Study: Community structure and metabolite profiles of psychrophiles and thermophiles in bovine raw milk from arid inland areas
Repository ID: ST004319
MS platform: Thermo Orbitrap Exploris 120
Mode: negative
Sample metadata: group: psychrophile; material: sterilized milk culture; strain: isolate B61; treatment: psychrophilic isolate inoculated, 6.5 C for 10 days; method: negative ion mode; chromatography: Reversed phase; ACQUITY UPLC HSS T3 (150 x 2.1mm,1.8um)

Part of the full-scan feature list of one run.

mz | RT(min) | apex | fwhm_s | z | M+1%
673.564 | 7.32 | 4.2e5 | 2 | - | -
323.190 | 7.32 | 3.8e5 | 3 | - | -
659.513 | 7.32 | 3.6e5 | 5 | - | -
561.421 | 7.33 | 3.9e5 | 3 | - | -
751.543 | 7.33 | 3.5e5 | 2 | 1 | 54
791.500 | 7.33 | 6.4e5 | 3 | 1 | 41
658.510 | 7.34 | 8.4e5 | 5 | - | -
409.227 | 7.34 | 5.0e5 | 2 | 1 | 30
836.558 | 7.34 | 4.4e5 | 2 | 1 | 57
961.608 | 7.34 | 2.3e5 | 9 | - | -
519.410 | 7.35 | 4.8e6 | 3 | 1 | 37
642.479 | 7.35 | 3.6e5 | 3 | 1 | 37
605.483 | 7.37 | 2.4e5 | 4 | - | -
494.362 | 7.37 | 2.4e5 | 7 | - | -
299.260 | 7.37 | 6.1e5 | 3 | - | -
646.510 | 7.37 | 5.5e5 | 3 | 1 | 36
605.408 | 7.37 | 3.0e5 | 5 | 1 | 55
602.484 | 7.38 | 2.3e6 | 4 | 1 | 43
817.516 | 7.38 | 3.8e5 | 4 | 1 | 59
671.506 | 7.38 | 2.4e5 | 3 | - | -
612.433 | 7.39 | 4.0e5 | 2 | - | -
644.495 | 7.40 | 1.2e6 | 3 | 1 | 39
660.490 | 7.40 | 3.8e5 | 3 | 1 | 47
467.215 | 7.40 | 2.9e5 | 3 | - | -
820.563 | 7.40 | 2.3e5 | 3 | - | -
655.423 | 7.41 | 3.8e5 | 3 | - | -
681.298 | 7.42 | 2.7e6 | 2 | 1 | 40
753.228 | 7.42 | 1.1e6 | 2 | 1 | 44
684.487 | 7.42 | 3.9e5 | 2 | - | -
671.269 | 7.42 | 2.6e5 | 2 | - | -
461.368 | 7.44 | 6.7e6 | 3 | 1 | 30
575.436 | 7.44 | 3.8e6 | 3 | 1 | 34
683.505 | 7.44 | 1.5e6 | 3 | 1 | 38
672.526 | 7.44 | 8.4e5 | 3 | 1 | 54
656.495 | 7.44 | 2.3e5 | 3 | - | -
341.240 | 7.45 | 2.8e6 | 3 | 1 | 10
587.436 | 7.45 | 1.3e6 | 3 | 1 | 34
560.445 | 7.45 | 6.6e5 | 3 | - | -
777.557 | 7.45 | 6.7e5 | 3 | - | -
299.223 | 7.46 | 2.3e5 | 2 | - | -
339.233 | 7.46 | 9.2e7 | 3 | 1 | 25
559.441 | 7.46 | 1.6e6 | 3 | - | -
163.113 | 7.46 | 4.4e5 | 3 | - | -
714.538 | 7.46 | 4.0e5 | 3 | 1 | 49
253.218 | 7.47 | 1.1e7 | 3 | 1 | 17
117.929 | 7.47 | 9.5e6 | 21 | - | -
585.493 | 7.47 | 4.5e6 | 3 | 1 | 45
349.206 | 7.47 | 8.7e5 | 3 | 1 | 32
699.580 | 7.47 | 7.0e5 | 2 | 1 | 53
603.432 | 7.47 | 4.9e5 | 3 | 1 | 47
778.560 | 7.47 | 4.7e5 | 3 | - | -
788.573 | 7.47 | 4.3e5 | 3 | 1 | 54
463.292 | 7.47 | 2.6e5 | 3 | - | -
507.443 | 7.47 | 2.4e5 | 1 | - | -
